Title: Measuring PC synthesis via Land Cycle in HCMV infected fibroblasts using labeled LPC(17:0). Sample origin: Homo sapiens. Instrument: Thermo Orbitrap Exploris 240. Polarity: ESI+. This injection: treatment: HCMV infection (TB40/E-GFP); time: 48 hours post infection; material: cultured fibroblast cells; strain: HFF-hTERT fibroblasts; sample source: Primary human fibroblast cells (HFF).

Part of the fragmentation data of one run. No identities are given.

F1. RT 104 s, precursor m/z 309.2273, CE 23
[[97.8597, 4]; [128.0529, 7]; [136.0757, 9]; [174.0583, 100]; [177.1023, 13]; [263.1219, 22]; [290.9117, 19]; [294.9061, 7]; [309.2236, 4]]

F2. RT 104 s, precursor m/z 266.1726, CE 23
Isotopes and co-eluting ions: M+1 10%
[[100.1117, 1]; [266.1725, 100]]

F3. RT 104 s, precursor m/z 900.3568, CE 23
[[110.0147, 30]; [115.9349, 25]; [264.9737, 27]; [326.7307, 30]; [432.6945, 54]; [434.6915, 33]; [490.6521, 63]; [546.6129, 33]; [548.6118, 100]; [550.6082, 72]; [604.5701, 28]; [606.5666, 31]; [608.5688, 42]; [649.1359, 32]; [666.5260, 47]; [756.9267, 28]; [759.4619, 28]; [784.4398, 47]]

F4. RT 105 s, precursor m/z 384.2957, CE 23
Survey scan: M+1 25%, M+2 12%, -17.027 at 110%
[[62.0934, 73]; [63.9343, 74]; [71.1001, 81]; [192.9652, 66]; [193.0491, 86]; [341.0640, 80]; [359.0761, 100]]

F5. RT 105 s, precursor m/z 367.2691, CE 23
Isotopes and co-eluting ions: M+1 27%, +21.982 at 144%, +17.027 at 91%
[[82.0924, 10]; [124.1177, 10]; [160.0425, 100]; [186.0583, 14]; [273.0924, 10]; [334.9553, 50]; [335.1054, 37]]

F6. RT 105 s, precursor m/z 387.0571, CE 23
[[64.8972, 3]; [73.0962, 3]; [85.9115, 3]; [123.1167, 4]; [170.1548, 4]; [199.8365, 3]; [207.0654, 3]; [355.0323, 3]; [387.0575, 100]]

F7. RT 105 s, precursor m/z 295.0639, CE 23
[[56.9199, 13]; [75.9852, 16]; [102.0723, 16]; [268.0024, 14]; [295.0646, 100]]

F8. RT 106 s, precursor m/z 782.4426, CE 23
[[82.9449, 7]; [196.8657, 8]; [198.8629, 9]; [254.8236, 20]; [256.8199, 24]; [258.8181, 5]; [314.7792, 20]; [316.7763, 14]; [370.7412, 12]; [372.7380, 35]; [374.7350, 25]; [376.7318, 7]; [428.7002, 8]; [430.6964, 88]; [432.6935, 100]; [434.6904, 34]; [488.6550, 40]; [490.6520, 83]; [546.6153, 27]; [548.6100, 74]; [550.6074, 39]; [604.5729, 5]; [606.5693, 32]; [608.5651, 26]; [666.5239, 10]; [782.4485, 5]]

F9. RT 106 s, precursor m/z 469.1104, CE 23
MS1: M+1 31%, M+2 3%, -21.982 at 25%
[[59.9344, 1]; [69.9312, 1]; [95.1283, 1]; [120.0326, 1]; [237.0758, 1]; [279.7035, 1]; [340.0764, 1]; [446.8442, 1]; [469.1103, 100]]

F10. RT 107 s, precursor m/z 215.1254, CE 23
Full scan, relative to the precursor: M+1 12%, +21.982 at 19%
[[171.0137, 1]; [183.0138, 2]; [187.0081, 1]; [197.0287, 1]; [201.0246, 16]; [203.0206, 8]; [215.1253, 100]]

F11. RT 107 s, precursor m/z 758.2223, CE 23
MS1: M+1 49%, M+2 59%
[[149.0448, 8]; [167.0558, 9]; [221.0848, 13]; [225.0431, 10]; [239.0955, 15]; [281.0513, 28]; [299.0616, 100]; [341.0189, 7]; [355.0702, 34]; [359.0284, 31]; [369.1235, 4]; [415.0373, 42]; [429.0884, 52]; [503.1077, 43]; [677.4050, 4]; [758.2242, 4]]

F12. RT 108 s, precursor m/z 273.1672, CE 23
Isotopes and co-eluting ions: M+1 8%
[[260.9914, 3]; [273.1671, 100]]

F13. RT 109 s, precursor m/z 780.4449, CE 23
[[82.9449, 5]; [196.8660, 10]; [198.8631, 5]; [254.8240, 21]; [256.8207, 20]; [312.7834, 6]; [314.7791, 18]; [316.7790, 4]; [370.7420, 16]; [372.7382, 31]; [374.7360, 8]; [428.7000, 35]; [430.6964, 100]; [432.6932, 37]; [486.6599, 19]; [488.6554, 58]; [490.6522, 54]; [544.6168, 9]; [546.6135, 56]; [548.6100, 53]; [604.5707, 20]; [606.5690, 28]; [662.5320, 8]; [664.5277, 9]]

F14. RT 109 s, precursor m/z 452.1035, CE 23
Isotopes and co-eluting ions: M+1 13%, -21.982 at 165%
[[96.9430, 1]; [100.0362, 1]; [159.9481, 1]; [183.0625, 2]; [210.7584, 1]; [265.9960, 1]; [375.2168, 1]; [418.2320, 1]; [419.2364, 2]; [452.1030, 100]]

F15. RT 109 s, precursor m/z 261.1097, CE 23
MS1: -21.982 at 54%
[[139.0730, 1]; [221.8946, 1]; [246.9759, 3]; [247.2508, 1]; [261.1097, 100]]

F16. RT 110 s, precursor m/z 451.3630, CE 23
[[183.0626, 44]; [418.2328, 100]]

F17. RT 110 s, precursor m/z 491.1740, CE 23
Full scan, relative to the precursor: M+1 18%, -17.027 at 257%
[[80.9480, 31]; [100.1216, 26]; [105.1443, 26]; [125.1294, 25]; [128.8296, 24]; [211.8123, 23]; [256.8210, 100]]

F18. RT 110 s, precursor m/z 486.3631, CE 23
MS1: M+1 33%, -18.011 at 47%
[[59.0491, 73]; [130.9005, 56]; [132.8351, 63]; [161.1173, 76]; [254.8239, 100]; [453.9820, 76]; [454.9804, 75]; [471.9909, 70]]

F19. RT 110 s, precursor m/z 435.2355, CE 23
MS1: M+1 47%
[[68.9807, 1]; [75.0074, 2]; [82.9448, 2]; [153.8119, 2]; [197.8587, 2]; [206.8149, 2]; [234.7353, 2]; [258.8193, 2]; [349.1592, 2]; [352.1925, 2]; [423.8953, 2]; [435.2351, 100]]

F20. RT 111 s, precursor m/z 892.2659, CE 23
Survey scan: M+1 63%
[[143.0948, 14]; [189.9154, 12]; [193.0500, 20]; [210.2465, 13]; [237.0758, 100]; [429.1165, 86]; [473.1465, 52]; [565.6377, 14]; [566.7621, 13]; [577.1339, 20]; [621.1603, 59]; [665.1859, 54]; [813.2039, 58]; [857.2291, 98]]

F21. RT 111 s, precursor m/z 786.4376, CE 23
[[82.9448, 10]; [193.0498, 21]; [198.8630, 15]; [237.0760, 18]; [256.8211, 17]; [258.8178, 15]; [316.7768, 22]; [368.9560, 9]; [372.7397, 16]; [374.7356, 23]; [376.7330, 17]; [415.1422, 9]; [430.6969, 14]; [432.6939, 71]; [434.6908, 100]; [436.6888, 32]; [438.0852, 10]; [486.6608, 11]; [490.6543, 43]; [502.4286, 10]; [540.6613, 8]; [544.6144, 10]; [548.6118, 22]; [550.6066, 63]; [552.6047, 60]; [554.6018, 16]; [577.1353, 16]; [608.5701, 12]; [610.5628, 28]; [612.5615, 11]; [668.5237, 15]; [703.5789, 10]; [782.4722, 9]]

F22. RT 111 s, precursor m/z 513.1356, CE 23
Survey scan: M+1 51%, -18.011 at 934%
[[62.0265, 2]; [76.1093, 2]; [424.9534, 6]; [470.9012, 3]; [513.1376, 100]]

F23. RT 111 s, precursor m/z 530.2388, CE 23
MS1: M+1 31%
[[73.9430, 16]; [74.9216, 16]; [133.8809, 17]; [146.0236, 15]; [298.7036, 15]; [316.3602, 16]; [384.8667, 15]; [498.9334, 100]]

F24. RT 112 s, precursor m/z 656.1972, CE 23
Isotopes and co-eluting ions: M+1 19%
[[165.0920, 93]; [235.8629, 100]; [263.1375, 98]; [456.2218, 96]]

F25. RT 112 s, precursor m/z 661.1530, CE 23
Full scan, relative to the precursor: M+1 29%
[[73.0648, 3]; [87.8686, 1]; [222.7518, 1]; [237.0761, 7]; [427.1863, 2]; [429.1182, 2]; [499.2447, 1]; [661.1525, 100]]

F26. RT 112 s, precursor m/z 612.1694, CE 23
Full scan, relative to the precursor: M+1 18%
[[174.8824, 10]; [239.0955, 15]; [299.0618, 16]; [310.9646, 9]; [355.0703, 63]; [356.0700, 31]; [357.0675, 100]; [417.0325, 10]]

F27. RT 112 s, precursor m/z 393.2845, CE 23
[[52.0656, 19]; [68.9335, 20]; [80.9477, 23]; [113.8963, 23]; [175.8010, 20]; [237.9355, 19]; [270.7979, 17]; [318.9421, 58]; [336.9522, 24]; [346.9731, 70]; [362.3165, 20]; [363.0041, 22]; [379.0002, 100]]

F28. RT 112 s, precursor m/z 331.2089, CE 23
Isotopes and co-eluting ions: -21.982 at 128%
[[203.8845, 2]; [241.9426, 2]; [253.1317, 10]; [322.3794, 2]; [331.2092, 100]]

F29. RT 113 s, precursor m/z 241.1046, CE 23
[[52.9676, 6]; [96.0886, 6]; [101.0798, 6]; [151.0369, 8]; [166.0602, 39]; [209.1150, 13]; [241.1050, 100]]

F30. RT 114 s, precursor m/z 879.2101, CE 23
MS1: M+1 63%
[[134.1732, 38]; [162.8281, 36]; [163.1036, 37]; [224.0377, 34]; [242.0762, 40]; [248.8350, 39]; [349.1241, 48]; [430.2309, 43]; [451.1000, 100]; [660.5482, 36]; [710.3021, 39]]

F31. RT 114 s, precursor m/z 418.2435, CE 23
[[74.1041, 71]; [126.8958, 66]; [153.9592, 91]; [155.0722, 63]; [213.8794, 77]; [238.0349, 64]; [284.7158, 64]; [294.7299, 76]; [321.9174, 72]; [330.9348, 68]; [376.1831, 100]]

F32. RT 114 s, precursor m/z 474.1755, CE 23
[[193.0499, 7]; [360.0789, 4]; [385.0921, 12]; [386.0953, 56]; [404.1057, 6]; [429.1179, 8]; [430.1211, 100]]

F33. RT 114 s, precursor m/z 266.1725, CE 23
[[61.0155, 1]; [68.8920, 1]; [200.8433, 1]; [266.1727, 100]]

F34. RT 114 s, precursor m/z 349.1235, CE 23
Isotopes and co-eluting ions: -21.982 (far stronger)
[[62.9817, 9]; [189.0498, 52]; [231.0605, 4]; [233.0392, 8]; [289.1022, 36]; [292.9992, 2]; [307.0142, 2]; [349.1234, 100]]

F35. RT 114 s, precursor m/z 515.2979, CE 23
[[70.0294, 85]; [92.9082, 98]; [215.2264, 100]]

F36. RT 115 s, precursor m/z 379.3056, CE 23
[[51.9786, 4]; [238.0268, 4]; [305.6973, 4]; [332.9578, 7]; [346.9735, 100]; [347.9746, 21]; [364.9845, 14]]

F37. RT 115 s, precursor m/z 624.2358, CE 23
[[78.0792, 80]; [100.9968, 74]; [121.0060, 89]; [318.7570, 94]; [469.5488, 87]; [557.4451, 94]; [604.4153, 100]]

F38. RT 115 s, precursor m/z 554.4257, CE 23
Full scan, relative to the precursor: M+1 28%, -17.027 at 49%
[[61.3346, 63]; [104.5431, 73]; [115.7158, 100]; [123.5197, 77]; [193.6314, 79]; [249.7503, 85]; [257.4434, 94]]

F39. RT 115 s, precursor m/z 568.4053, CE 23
[[134.0414, 76]; [145.0520, 84]; [232.7411, 74]; [256.8205, 92]; [304.9391, 76]; [431.8527, 100]]

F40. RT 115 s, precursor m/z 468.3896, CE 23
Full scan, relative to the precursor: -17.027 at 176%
[[94.1035, 100]; [142.8433, 83]; [145.8141, 78]; [227.1278, 85]; [416.0523, 92]; [441.1899, 87]]
